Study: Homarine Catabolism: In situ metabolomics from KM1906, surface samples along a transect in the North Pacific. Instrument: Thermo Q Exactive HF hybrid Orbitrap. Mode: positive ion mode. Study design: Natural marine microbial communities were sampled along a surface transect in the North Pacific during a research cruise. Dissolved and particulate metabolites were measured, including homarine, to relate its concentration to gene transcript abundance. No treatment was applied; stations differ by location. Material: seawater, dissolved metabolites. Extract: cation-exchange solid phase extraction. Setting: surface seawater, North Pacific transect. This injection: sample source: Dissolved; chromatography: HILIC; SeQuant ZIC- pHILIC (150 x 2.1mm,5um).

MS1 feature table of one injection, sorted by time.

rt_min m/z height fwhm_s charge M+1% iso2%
21.30 392.960 1.9e4 18 - - -
21.30 323.910 1.7e4 18 - - -
21.32 300.928 1.7e4 23 - - -
21.32 398.913 1.7e4 27 - - -
21.32 111.039 1.7e4 7 - - -
21.33 440.906 1.6e4 34 - - -
21.35 240.142 1.8e4 26 - - -
21.36 255.116 1.9e4 49 - - -
21.40 379.901 1.7e4 6 - - -
21.40 130.933 1.5e4 35 - - -
21.41 355.368 2.0e4 17 - - -
21.41 151.097 1.7e4 13 - - -
21.41 128.082 1.5e4 62 - - -
21.43 216.159 1.8e4 66 - - -
21.43 380.874 1.7e4 14 - - -
21.43 222.950 1.7e4 21 - - -
21.43 340.268 1.5e4 21 - - -
21.43 202.144 1.5e4 35 - - -
21.44 223.096 6.9e4 256 - - -
21.44 219.047 6.1e4 91 - - -
21.44 120.056 4.2e4 20 - - -
21.44 85.051 4.1e4 20 - - -
21.44 113.046 1.7e4 9 - - -
21.44 346.982 1.7e4 21 - - -
21.44 381.880 1.7e4 21 - - -
21.44 108.045 1.6e4 19 - - -
21.44 86.097 1.5e4 8 - - -
21.44 209.153 1.5e4 5 - - -
21.46 105.045 4.0e4 50 - - -
21.46 175.054 2.6e4 34 - - -
21.46 167.154 2.1e4 31 - - -
21.46 143.154 1.8e4 20 - - -
21.46 144.081 1.6e4 22 - - -
21.46 114.055 1.6e4 20 - - -
21.46 373.947 1.5e4 14 - - -
21.47 93.070 2.4e4 110 - - -
21.47 198.906 2.1e4 55 - - -
21.47 232.114 2.0e4 42 - - -
21.47 227.461 1.9e4 14 - - -
21.47 320.884 1.7e4 20 - - -
21.47 183.138 1.6e4 13 - - -
21.47 140.107 1.5e4 6 - - -
21.49 170.154 1.8e4 31 - - -
21.49 70.041 1.7e4 28 - - -
21.49 261.121 1.6e4 18 - - -
21.49 221.017 1.6e4 22 - - -
21.50 156.102 1.5e4 8 - - -
21.52 77.039 6.2e4 44 - - -
21.52 142.004 3.9e4 35 - - -
21.52 311.945 2.1e4 152 - - -
21.52 103.051 1.6e4 11 - - -
21.52 82.014 1.6e4 10 - - -
21.52 274.944 1.5e4 45 - - -
21.52 119.086 1.5e4 39 - - -
21.52 262.900 1.5e4 12 - - -
21.53 279.159 6.4e4 835 - - -
21.53 226.053 5.4e4 273 - - -
21.53 130.065 2.0e4 20 - - -
21.53 182.027 2.0e4 11 - - -
21.53 155.070 1.7e4 12 - - -
21.53 156.077 1.5e4 30 - - -
21.53 217.180 1.5e4 30 - - -
21.55 124.041 2.0e4 10 - - -
21.55 218.985 2.0e4 9 - - -
21.55 195.088 1.5e4 33 - - -
21.55 75.057 1.5e4 7 - - -
21.57 352.921 1.8e4 6 - - -
21.57 84.045 1.5e4 24 - - -
21.57 237.076 1.5e4 14 - - -
21.58 169.122 5.8e4 104 - - -
21.58 109.102 4.6e4 96 - - -
21.58 261.143 2.1e4 46 - - -
21.58 302.881 2.0e4 37 - - -
21.58 148.112 1.8e4 38 - - -
21.58 420.332 1.7e4 27 - - -
21.58 207.018 1.5e4 7 - - -
21.58 423.869 1.5e4 5 - - -
21.60 208.191 2.0e4 9 - - -
21.60 166.050 1.9e4 31 - - -
21.60 424.864 1.5e4 7 - - -
21.61 303.903 2.1e4 41 - - -
21.61 86.097 1.7e4 15 - - -
21.61 522.824 1.5e4 17 - - -
21.63 186.185 2.3e4 85 - - -
21.63 124.041 1.9e4 10 - - -
21.63 109.076 1.6e4 9 - - -
21.66 343.895 1.9e4 11 - - -
21.66 141.139 1.5e4 18 - - -
21.67 170.027 8.2e4 306 - - -
21.67 202.144 1.8e4 25 - - -
21.67 173.081 1.8e4 19 - - -
21.69 143.154 2.0e4 9 - - -
21.69 256.984 1.7e4 18 - - -
21.69 313.996 1.5e4 13 - - -
21.71 358.878 1.7e4 34 - - -
21.77 320.884 2.0e4 13 - - -
21.78 404.859 1.7e4 10 - - -
21.78 496.871 1.7e4 9 - - -
21.80 370.982 1.7e4 29 - - -
21.80 183.975 1.6e4 9 - - -
21.80 150.091 1.5e4 38 - - -
21.81 101.060 3.1e4 23 - - -
21.86 89.080 2.2e4 17 - - -
21.86 185.154 1.9e4 59 - - -
21.88 221.017 1.5e4 7 - - -
21.89 102.055 1.6e4 13 - - -
21.92 157.086 1.9e4 66 - - -
